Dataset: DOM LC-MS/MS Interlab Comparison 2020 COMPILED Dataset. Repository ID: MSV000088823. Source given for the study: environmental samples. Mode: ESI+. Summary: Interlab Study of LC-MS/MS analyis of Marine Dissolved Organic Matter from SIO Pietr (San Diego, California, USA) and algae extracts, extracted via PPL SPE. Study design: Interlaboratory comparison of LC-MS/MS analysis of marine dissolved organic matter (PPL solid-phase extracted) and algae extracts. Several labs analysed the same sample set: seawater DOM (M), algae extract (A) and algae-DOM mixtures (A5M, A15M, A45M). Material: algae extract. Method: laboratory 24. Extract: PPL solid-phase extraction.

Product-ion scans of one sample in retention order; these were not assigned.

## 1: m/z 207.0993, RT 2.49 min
• 57.070 → 9
• 69.070 → 15
• 73.065 → 10
• 79.021 → 11
• 81.070 → 9
• 95.086 → 10
• 109.101 → 19
• 119.086 → 9
• 123.117 → 13
• 129.052 → 27
• 133.102 → 16
• 147.117 → 15
• 149.133 → 14
• 150.018 → 10
• 151.076 → 11
• 170.047 → 8
• 189.164 → 25
• 207.100 → 100

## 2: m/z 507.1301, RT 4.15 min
• 53.954 → 5
• 78.065 → 6
• 85.089 → 6
• 86.042 → 5
• 93.087 → 6
• 142.819 → 7
• 211.029 → 5
• 220.884 → 6
• 222.868 → 5
• 277.090 → 12
• 277.855 → 6
• 321.227 → 6
• 391.050 → 6
• 439.143 → 100

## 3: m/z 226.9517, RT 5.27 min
• 53.997 → 12
• 57.070 → 10
• 90.977 → 100
• 98.943 → 11
• 127.119 → 11
• 158.965 → 19
• 209.155 → 13

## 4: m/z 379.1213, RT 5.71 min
• 50.360 → 4
• 67.664 → 5
• 78.152 → 5
• 85.771 → 4
• 91.806 → 4
• 126.794 → 4
• 181.493 → 6
• 217.069 → 10
• 379.121 → 100

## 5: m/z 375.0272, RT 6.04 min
• 149.013 → 4
• 162.992 → 3
• 201.007 → 5
• 264.969 → 7
• 282.980 → 32
• 296.996 → 7
• 300.990 → 29
• 357.017 → 61
• 375.027 → 100

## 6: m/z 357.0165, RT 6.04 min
• 107.983 → 4
• 143.002 → 4
• 144.981 → 5
• 149.013 → 8
• 153.956 → 4
• 158.997 → 5
• 161.013 → 9
• 162.991 → 4
• 201.008 → 15
• 264.969 → 21
• 282.980 → 72
• 283.019 → 5
• 295.290 → 5
• 296.996 → 13
• 300.991 → 69
• 357.017 → 100

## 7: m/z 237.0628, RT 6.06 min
• 97.028 → 8
• 131.002 → 6
• 134.997 → 7
• 146.060 → 26
• 147.031 → 25
• 149.012 → 14
• 156.036 → 100
• 177.007 → 6
• 177.044 → 6
• 182.034 → 8
• 191.023 → 6
• 191.039 → 13
• 194.891 → 6
• 200.044 → 19
• 219.054 → 9
• 219.091 → 52
• 228.058 → 91
• 237.063 → 41

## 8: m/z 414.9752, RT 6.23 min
• 89.998 → 5
• 98.079 → 5
• 107.109 → 5
• 111.849 → 5
• 116.940 → 4
• 118.982 → 4
• 244.941 → 9
• 272.780 → 5
• 282.980 → 13
• 300.990 → 8
• 318.976 → 7
• 357.016 → 14
• 371.423 → 5
• 375.028 → 11
• 378.999 → 100
• 397.010 → 24
• 414.975 → 55

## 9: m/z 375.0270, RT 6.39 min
• 161.012 → 3
• 162.992 → 3
• 191.023 → 2
• 201.007 → 5
• 217.039 → 3
• 219.018 → 2
• 264.969 → 6
• 282.980 → 34
• 296.995 → 8
• 300.990 → 27
• 357.016 → 56
• 375.027 → 100

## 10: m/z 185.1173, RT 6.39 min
• 55.055 → 22
• 69.070 → 77
• 81.070 → 25
• 83.086 → 65
• 85.065 → 21
• 97.065 → 22
• 97.101 → 41
• 107.086 → 62
• 109.065 → 28
• 111.081 → 26
• 121.101 → 68
• 125.096 → 23
• 139.112 → 64
• 149.096 → 39
• 149.133 → 43
• 167.107 → 95
• 167.143 → 31
• 185.115 → 100

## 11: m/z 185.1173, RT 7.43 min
• 69.070 → 75
• 83.086 → 64
• 93.070 → 31
• 97.065 → 31
• 97.101 → 49
• 107.086 → 75
• 111.081 → 37
• 121.101 → 66
• 125.060 → 100
• 139.076 → 40
• 139.112 → 63
• 149.096 → 46
• 149.133 → 53
• 161.973 → 33
• 167.070 → 32
• 167.107 → 98
• 167.143 → 56
• 185.116 → 65

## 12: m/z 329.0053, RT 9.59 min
• 98.984 → 100
• 116.995 → 7
• 174.993 → 22
• 176.990 → 12

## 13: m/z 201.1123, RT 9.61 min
• 55.055 → 33
• 57.070 → 35
• 73.065 → 23
• 81.070 → 25
• 95.086 → 41
• 97.065 → 24
• 101.060 → 100
• 109.101 → 35
• 111.044 → 61
• 123.081 → 33
• 129.055 → 78
• 147.065 → 54
• 155.975 → 55
• 156.983 → 23
• 165.091 → 29
• 177.957 → 54
• 183.102 → 26
• 201.112 → 26

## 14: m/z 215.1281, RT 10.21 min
• 57.070 → 4
• 69.070 → 5
• 71.049 → 6
• 81.070 → 4
• 95.086 → 7
• 97.065 → 7
• 101.060 → 5
• 109.101 → 19
• 113.096 → 5
• 123.081 → 16
• 127.075 → 4
• 127.112 → 65
• 129.055 → 3
• 137.060 → 3
• 155.071 → 3
• 173.117 → 4
• 174.985 → 3
• 215.126 → 100

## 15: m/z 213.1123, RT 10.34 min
• 69.070 → 21
• 83.086 → 19
• 97.101 → 17
• 107.086 → 29
• 121.101 → 41
• 123.080 → 13
• 133.101 → 12
• 135.080 → 17
• 137.096 → 12
• 149.096 → 95
• 153.091 → 18
• 167.107 → 53
• 177.091 → 77
• 177.164 → 14
• 195.061 → 15
• 195.102 → 100
• 195.138 → 20
• 213.112 → 43

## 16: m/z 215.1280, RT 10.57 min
• 71.049 → 8
• 95.086 → 9
• 97.065 → 9
• 101.060 → 5
• 109.065 → 7
• 109.101 → 28
• 123.081 → 23
• 127.075 → 5
• 127.112 → 100
• 129.055 → 5
• 137.060 → 5
• 169.086 → 5
• 179.070 → 18
• 179.107 → 6
• 180.069 → 5
• 197.081 → 16
• 197.117 → 5
• 215.126 → 76

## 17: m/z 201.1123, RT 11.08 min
• 55.055 → 32
• 57.070 → 34
• 81.070 → 26
• 83.049 → 20
• 89.060 → 19
• 95.086 → 33
• 101.060 → 100
• 109.101 → 27
• 111.044 → 50
• 123.081 → 21
• 129.055 → 67
• 137.096 → 26
• 147.065 → 58
• 155.975 → 54
• 165.091 → 25
• 177.957 → 42
• 183.102 → 34
• 201.112 → 24

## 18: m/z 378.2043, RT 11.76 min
• 136.062 → 6
• 192.079 → 8
• 202.144 → 6
• 234.149 → 8
• 250.264 → 5
• 252.160 → 14
• 270.126 → 12
• 270.170 → 13
• 271.973 → 4
• 288.137 → 16
• 302.152 → 7
• 303.879 → 4
• 306.147 → 52
• 320.163 → 9
• 325.262 → 5
• 360.193 → 11
• 360.217 → 6
• 378.205 → 100

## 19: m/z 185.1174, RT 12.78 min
• 69.070 → 70
• 83.086 → 64
• 93.070 → 27
• 97.065 → 30
• 97.101 → 45
• 107.086 → 77
• 109.101 → 28
• 111.081 → 25
• 121.101 → 76
• 123.117 → 25
• 125.060 → 26
• 125.096 → 34
• 139.112 → 90
• 149.096 → 49
• 149.133 → 49
• 167.107 → 100
• 167.143 → 38
• 185.116 → 63

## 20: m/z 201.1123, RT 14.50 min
• 55.055 → 30
• 57.070 → 32
• 67.054 → 31
• 81.070 → 56
• 95.086 → 86
• 101.060 → 85
• 109.101 → 71
• 111.044 → 56
• 123.081 → 100
• 129.055 → 68
• 141.091 → 32
• 147.065 → 51
• 151.076 → 93
• 155.107 → 37
• 155.975 → 35
• 173.117 → 53
• 177.957 → 43
• 183.102 → 40

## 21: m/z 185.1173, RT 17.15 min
• 55.055 → 29
• 69.070 → 79
• 83.086 → 76
• 93.070 → 40
• 95.086 → 30
• 97.065 → 29
• 97.101 → 54
• 107.086 → 90
• 109.065 → 28
• 121.101 → 86
• 123.117 → 33
• 125.096 → 40
• 139.112 → 77
• 149.096 → 49
• 149.133 → 71
• 167.107 → 100
• 167.143 → 45
• 185.116 → 75

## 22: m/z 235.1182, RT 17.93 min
• 151.024 → 10
• 169.035 → 100
• 179.107 → 4
• 235.118 → 57

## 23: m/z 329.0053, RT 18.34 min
• 98.984 → 100
• 116.995 → 5
• 174.992 → 24
• 176.989 → 11
• 252.998 → 5

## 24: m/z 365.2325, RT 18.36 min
• 109.101 → 6
• 119.086 → 6
• 121.101 → 6
• 133.102 → 14
• 135.117 → 6
• 145.101 → 6
• 147.081 → 10
• 151.112 → 6
• 161.097 → 17
• 175.112 → 8
• 245.191 → 18
• 273.185 → 100
• 275.120 → 13
• 281.095 → 7
• 291.196 → 10
• 293.211 → 13
• 347.223 → 42
• 365.230 → 62

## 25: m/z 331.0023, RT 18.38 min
• 98.984 → 100
• 116.995 → 6
• 133.101 → 5
• 174.992 → 11
• 176.989 → 25
• 252.997 → 7
• 313.193 → 4

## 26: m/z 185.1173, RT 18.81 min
• 55.055 → 34
• 69.070 → 69
• 79.054 → 25
• 83.086 → 59
• 93.070 → 33
• 97.065 → 29
• 97.101 → 67
• 107.086 → 78
• 109.101 → 22
• 121.101 → 47
• 125.096 → 48
• 139.112 → 54
• 149.096 → 32
• 149.133 → 42
• 153.127 → 25
• 167.107 → 63
• 167.143 → 35
• 185.115 → 100

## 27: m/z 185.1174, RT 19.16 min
• 55.055 → 26
• 69.070 → 69
• 83.086 → 66
• 93.070 → 47
• 97.029 → 26
• 97.065 → 31
• 97.101 → 51
• 107.086 → 63
• 111.081 → 29
• 121.101 → 96
• 125.096 → 38
• 131.086 → 49
• 139.112 → 66
• 149.096 → 100
• 149.133 → 78
• 167.107 → 80
• 167.143 → 51
• 185.116 → 90

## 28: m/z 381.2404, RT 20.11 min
• 81.070 → 60
• 91.929 → 32
• 95.086 → 42
• 97.101 → 32
• 107.086 → 39
• 109.101 → 37
• 133.102 → 34
• 139.112 → 31
• 147.117 → 36
• 151.148 → 32
• 216.786 → 98
• 217.195 → 78
• 235.206 → 57
• 278.284 → 32
• 279.855 → 30
• 315.944 → 31
• 345.221 → 34
• 363.230 → 100

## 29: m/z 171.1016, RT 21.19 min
• 55.055 → 27
• 69.070 → 93
• 83.086 → 60
• 93.070 → 35
• 95.086 → 25
• 97.065 → 32
• 97.101 → 16
• 99.044 → 22
• 107.086 → 53
• 109.101 → 25
• 111.081 → 47
• 125.096 → 72
• 125.133 → 45
• 135.081 → 24
• 135.117 → 43
• 153.091 → 75
• 153.128 → 61
• 171.100 → 100

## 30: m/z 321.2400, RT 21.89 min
• 63.037 → 5
• 102.109 → 5
• 115.846 → 6
• 125.887 → 5
• 131.892 → 5
• 131.956 → 6
• 149.869 → 5
• 203.174 → 5
• 218.823 → 5
• 303.229 → 7
• 321.240 → 100

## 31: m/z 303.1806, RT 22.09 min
• 153.004 → 5
• 155.019 → 14
• 171.014 → 80
• 219.087 → 3
• 221.103 → 17
• 237.098 → 61
• 285.170 → 5
• 303.181 → 100

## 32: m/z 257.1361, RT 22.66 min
• 89.962 → 3
• 109.101 → 4
• 137.080 → 3
• 150.134 → 3
• 189.164 → 4
• 192.166 → 4
• 238.822 → 3
• 247.721 → 3
• 257.136 → 100

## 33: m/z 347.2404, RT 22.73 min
• 143.990 → 6
• 159.966 → 5
• 185.035 → 6
• 185.115 → 100
• 189.890 → 6
• 213.146 → 8

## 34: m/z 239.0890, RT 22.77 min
• 95.086 → 5
• 155.910 → 4
• 221.109 → 8
• 239.090 → 100

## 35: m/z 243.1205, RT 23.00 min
• 50.033 → 3
• 97.103 → 3
• 215.005 → 3
• 216.875 → 14
• 238.751 → 4
• 243.121 → 100

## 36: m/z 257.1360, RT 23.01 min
• 97.115 → 3
• 109.101 → 3
• 126.084 → 4
• 130.033 → 3
• 133.101 → 3
• 197.190 → 9
• 225.186 → 6
• 257.136 → 100

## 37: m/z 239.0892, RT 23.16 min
• 58.930 → 3
• 62.049 → 3
• 138.834 → 3
• 184.239 → 3
• 187.972 → 3
• 194.884 → 3
• 215.903 → 3
• 221.859 → 3
• 239.090 → 100

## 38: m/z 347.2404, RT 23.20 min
• 118.905 → 6
• 134.903 → 5
• 185.115 → 100
• 213.146 → 7
• 217.879 → 22
• 258.324 → 6
• 286.824 → 6
• 287.748 → 6
• 304.157 → 5

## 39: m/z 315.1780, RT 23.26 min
• 52.028 → 3
• 62.916 → 3
• 69.987 → 3
• 85.054 → 4
• 90.918 → 4
• 95.086 → 4
• 96.059 → 3
• 100.855 → 4
• 104.941 → 4
• 157.844 → 4
• 216.217 → 18
• 276.276 → 4
• 304.161 → 5
• 315.177 → 100

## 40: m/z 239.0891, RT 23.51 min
• 109.101 → 3
• 114.846 → 3
• 154.028 → 3
• 173.141 → 3
• 189.912 → 3
• 231.760 → 4
• 239.089 → 100

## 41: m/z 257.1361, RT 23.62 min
• 62.070 → 3
• 133.833 → 3
• 257.136 → 100

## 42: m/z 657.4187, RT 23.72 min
• 58.067 → 3
• 63.955 → 3
• 86.874 → 3
• 97.006 → 4
• 97.053 → 3
• 143.138 → 3
• 217.947 → 13
• 329.830 → 3
• 340.966 → 4
• 401.178 → 9
• 414.697 → 4
• 454.235 → 3
• 497.309 → 15
• 657.419 → 100

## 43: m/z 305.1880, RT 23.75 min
• 58.939 → 37
• 67.054 → 41
• 95.086 → 49
• 97.101 → 45
• 107.849 → 36
• 109.101 → 40
• 113.096 → 100
• 125.096 → 66
• 152.137 → 36
• 170.001 → 45
• 171.101 → 57
• 189.112 → 79
• 251.201 → 91
• 286.881 → 36

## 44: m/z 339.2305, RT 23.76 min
• 57.070 → 32
• 69.070 → 45
• 71.086 → 47
• 74.907 → 34
• 80.937 → 43
• 81.070 → 40
• 83.086 → 100
• 93.070 → 40
• 95.086 → 75
• 97.101 → 66
• 109.101 → 71
• 121.101 → 79
• 144.950 → 36
• 150.076 → 35
• 161.202 → 39
• 209.822 → 45
• 262.860 → 37
• 265.253 → 59

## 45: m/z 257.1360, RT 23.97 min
• 86.897 → 3
• 160.894 → 3
• 183.038 → 3
• 257.136 → 100

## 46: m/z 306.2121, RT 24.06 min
• 55.051 → 6
• 64.066 → 6
• 66.950 → 6
• 73.894 → 5
• 77.905 → 5
• 103.074 → 7
• 103.078 → 6
• 163.054 → 6
• 216.220 → 31
• 236.952 → 7
• 306.212 → 100

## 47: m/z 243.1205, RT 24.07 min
• 101.888 → 4
• 116.130 → 4
• 118.156 → 4
• 119.064 → 5
• 119.916 → 4
• 141.977 → 3
• 156.889 → 4
• 243.121 → 100

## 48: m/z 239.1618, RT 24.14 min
• 64.921 → 17
• 100.912 → 17
• 150.054 → 18
• 217.236 → 63
• 235.743 → 16
• 239.163 → 100

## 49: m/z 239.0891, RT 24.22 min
• 117.866 → 4
• 156.195 → 4
• 214.985 → 21
• 214.997 → 8
• 239.090 → 100

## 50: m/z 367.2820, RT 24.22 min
• 55.940 → 5
• 107.042 → 6
• 125.920 → 6
• 142.947 → 6
• 159.826 → 5
• 197.060 → 11
• 216.796 → 6
• 218.220 → 11
• 218.232 → 13
• 367.282 → 100

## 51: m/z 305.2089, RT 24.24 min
• 77.992 → 8
• 95.049 → 7
• 149.926 → 7
• 151.892 → 7
• 213.113 → 8
• 279.158 → 8
• 305.209 → 100

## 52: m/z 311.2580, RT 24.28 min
• 67.054 → 10
• 69.070 → 10
• 81.070 → 12
• 83.086 → 9
• 95.086 → 17
• 97.101 → 8
• 109.101 → 18
• 119.086 → 6
• 121.101 → 16
• 123.117 → 9
• 135.117 → 12
• 147.117 → 7
• 149.133 → 9
• 217.076 → 17
• 243.211 → 14
• 261.222 → 12
• 279.233 → 48
• 311.257 → 100

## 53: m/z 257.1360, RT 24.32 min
• 64.047 → 3
• 96.035 → 4
• 114.025 → 3
• 236.833 → 3
• 257.136 → 100

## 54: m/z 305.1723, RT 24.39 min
• 51.945 → 5
• 206.923 → 6
• 238.964 → 6
• 277.112 → 6
• 278.714 → 9
• 305.173 → 100

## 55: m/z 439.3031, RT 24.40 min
• 110.079 → 7
• 217.763 → 21
• 365.690 → 7
• 379.282 → 16
• 439.304 → 100

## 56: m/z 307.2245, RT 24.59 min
• 84.101 → 4
• 104.141 → 4
• 125.083 → 5
• 178.098 → 5
• 307.225 → 100

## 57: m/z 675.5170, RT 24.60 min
• 103.124 → 5
• 217.226 → 9
• 217.239 → 11
• 227.946 → 5
• 310.737 → 5
• 333.241 → 100
• 365.266 → 17
• 643.009 → 5
• 651.653 → 6

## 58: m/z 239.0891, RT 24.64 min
• 52.916 → 5
• 215.023 → 48
• 239.090 → 100

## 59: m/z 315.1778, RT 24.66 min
• 86.930 → 4
• 126.029 → 4
• 135.142 → 4
• 227.004 → 5
• 315.178 → 100

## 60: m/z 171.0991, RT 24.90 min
• 69.070 → 4
• 72.044 → 4
• 75.873 → 2
• 80.006 → 3
• 89.071 → 9
• 125.096 → 4
• 153.091 → 3
• 153.102 → 5
• 154.087 → 3
• 171.099 → 100

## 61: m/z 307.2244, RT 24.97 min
• 59.049 → 6
• 116.970 → 6
• 121.097 → 6
• 131.940 → 6
• 145.930 → 5
• 173.852 → 5
• 186.118 → 6
• 271.339 → 6
• 307.225 → 100

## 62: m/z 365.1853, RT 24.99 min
• 71.987 → 13
• 128.115 → 15
• 172.965 → 12
• 238.902 → 13
• 256.275 → 13
• 280.235 → 32
• 336.044 → 17
• 365.186 → 100

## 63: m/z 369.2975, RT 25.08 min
• 193.120 → 5
• 207.100 → 13
• 333.240 → 100
• 369.298 → 80

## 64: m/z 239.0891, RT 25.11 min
• 100.853 → 4
• 142.090 → 4
• 191.950 → 4
• 239.090 → 100

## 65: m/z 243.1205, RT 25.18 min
• 50.898 → 4
• 62.892 → 4
• 64.959 → 4
• 65.019 → 5
• 129.169 → 5
• 208.845 → 6
• 243.121 → 100

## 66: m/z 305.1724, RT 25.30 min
• 74.993 → 5
• 102.073 → 5
• 215.258 → 15
• 215.271 → 19
• 265.885 → 5
• 305.174 → 100

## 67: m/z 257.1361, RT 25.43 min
• 68.050 → 4
• 70.915 → 4
• 75.997 → 5
• 257.136 → 100

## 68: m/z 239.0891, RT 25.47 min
• 90.017 → 6
• 120.848 → 6
• 161.953 → 7
• 198.846 → 7
• 204.810 → 6
• 215.214 → 25
• 215.227 → 16
• 229.796 → 7
• 239.090 → 100

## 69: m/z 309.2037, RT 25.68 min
• 58.089 → 5
• 59.049 → 15
• 71.086 → 7
• 78.993 → 6
• 91.052 → 6
• 104.986 → 6
• 190.030 → 7
• 261.027 → 6
• 277.217 → 9
• 287.225 → 7
• 309.204 → 100

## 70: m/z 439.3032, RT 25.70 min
• 123.146 → 5
• 170.003 → 6
• 190.068 → 6
• 210.886 → 4
• 217.212 → 20
• 221.106 → 5
• 242.788 → 5
• 328.679 → 5
• 370.945 → 6
• 379.282 → 20
• 402.118 → 5
• 439.304 → 100

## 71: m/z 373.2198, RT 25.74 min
• 54.940 → 4
• 124.921 → 5
• 155.172 → 4
• 156.990 → 5
• 189.991 → 4
• 213.818 → 4
• 215.875 → 10
• 215.888 → 15
• 287.314 → 4
• 340.221 → 4
• 373.220 → 100

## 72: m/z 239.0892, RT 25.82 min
• 51.990 → 6
• 54.926 → 6
• 57.070 → 13
• 64.094 → 6
• 71.086 → 11
• 74.950 → 6
• 76.886 → 6
• 83.086 → 9
• 85.101 → 7
• 95.085 → 9
• 115.129 → 6
• 119.086 → 6
• 150.900 → 6
• 239.090 → 100

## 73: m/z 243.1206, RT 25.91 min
• 117.838 → 5
• 143.056 → 5
• 215.058 → 41
• 243.121 → 100

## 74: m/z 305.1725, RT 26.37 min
• 64.094 → 4
• 86.993 → 5
• 92.015 → 4
• 93.051 → 4
• 99.933 → 4
• 217.256 → 17
• 305.173 → 100
